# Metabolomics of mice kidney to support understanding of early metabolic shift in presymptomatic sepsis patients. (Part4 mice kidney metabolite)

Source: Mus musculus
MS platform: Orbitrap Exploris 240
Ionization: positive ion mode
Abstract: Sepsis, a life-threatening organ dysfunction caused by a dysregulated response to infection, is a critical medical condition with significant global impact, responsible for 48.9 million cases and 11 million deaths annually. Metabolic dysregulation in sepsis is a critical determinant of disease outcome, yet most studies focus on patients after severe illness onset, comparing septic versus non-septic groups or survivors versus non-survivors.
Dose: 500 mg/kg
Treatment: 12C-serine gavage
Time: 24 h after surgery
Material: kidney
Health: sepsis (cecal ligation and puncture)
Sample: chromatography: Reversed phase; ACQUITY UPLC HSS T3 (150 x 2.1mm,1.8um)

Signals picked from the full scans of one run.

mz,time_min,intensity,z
732.422,7.27,5.6e5,3
843.731,7.27,5.6e5,2
392.255,7.27,4.6e5,-
181.071,7.27,3.9e5,-
863.216,7.27,3.6e5,-
462.225,7.27,2.1e5,-
171.102,7.28,8.4e5,-
151.112,7.28,7.7e5,-
189.112,7.28,7.4e5,-
203.128,7.28,6.1e5,-
133.101,7.28,5.1e5,-
819.323,7.28,5.1e5,-
223.131,7.28,4.6e5,-
675.187,7.28,4.4e5,-
798.931,7.28,4.2e5,-
202.144,7.28,3.9e5,-
843.484,7.28,3.7e5,2
776.045,7.28,3.3e5,-
93.070,7.28,3.3e5,-
125.096,7.28,2.7e5,-
746.928,7.28,2.0e5,-
685.087,7.29,5.4e5,-
776.254,7.29,5.4e5,-
684.943,7.29,4.9e5,-
684.800,7.29,4.4e5,-
225.043,7.29,4.0e5,-
123.117,7.29,3.7e5,-
798.765,7.29,3.1e5,-
714.919,7.29,3.0e5,2
775.936,7.29,2.7e5,-
820.598,7.29,2.6e5,-
675.587,7.29,2.5e5,-
819.379,7.30,6.2e5,-
776.358,7.30,4.7e5,-
867.457,7.30,4.1e5,-
867.400,7.30,3.3e5,-
715.166,7.30,3.2e5,-
819.211,7.30,3.1e5,-
737.541,7.30,2.4e5,-
210.110,7.30,1.9e5,-
452.241,7.32,7.3e5,-
776.199,7.32,6.9e5,-
776.148,7.32,6.5e5,-
776.096,7.32,5.0e5,-
819.433,7.32,4.1e5,-
737.391,7.32,3.7e5,-
195.138,7.32,3.3e5,-
821.711,7.32,3.2e5,-
819.491,7.32,3.0e5,-
737.592,7.32,2.9e5,-
101.096,7.33,1.5e6,-
443.323,7.33,1.0e6,-
155.107,7.33,9.0e5,-
185.116,7.33,6.4e5,-
195.099,7.33,6.3e5,-
505.266,7.33,5.6e5,-
776.411,7.33,5.2e5,-
83.085,7.33,4.7e5,-
173.117,7.33,4.7e5,-
804.207,7.33,4.4e5,-
380.252,7.33,4.0e5,-
819.657,7.33,3.8e5,-
154.123,7.33,3.5e5,-
737.439,7.33,2.8e5,-
867.635,7.33,2.8e5,-
867.574,7.33,2.5e5,-
187.133,7.33,2.3e5,-
137.096,7.33,2.2e5,-
358.270,7.34,1.1e6,1
199.169,7.34,2.0e5,-
129.091,7.35,7.5e5,-
198.149,7.36,1.1e6,-
645.372,7.36,8.9e5,2
87.044,7.37,2.1e5,-
89.071,7.38,1.2e6,-
177.127,7.38,6.6e5,-
853.815,7.38,5.7e5,-
222.146,7.39,1.1e6,-
183.138,7.39,1.0e6,-
207.159,7.39,9.9e5,-
165.127,7.39,5.9e5,-
854.485,7.39,5.8e5,-
201.149,7.39,5.6e5,-
85.065,7.39,4.2e5,-
289.212,7.40,1.2e6,-
95.085,7.40,9.0e5,-
334.178,7.40,5.1e5,-
113.096,7.40,4.0e5,-
225.149,7.40,2.3e5,-
903.508,7.42,6.8e5,-
903.257,7.42,6.2e5,2
768.799,7.42,3.5e5,-
355.137,7.44,1.2e6,-
808.245,7.44,2.7e5,-
372.286,7.45,6.2e5,-
225.110,7.45,5.9e5,-
824.842,7.45,3.7e5,-
173.117,7.46,5.7e5,-
81.070,7.46,4.8e5,-
104.963,7.47,2.3e5,-
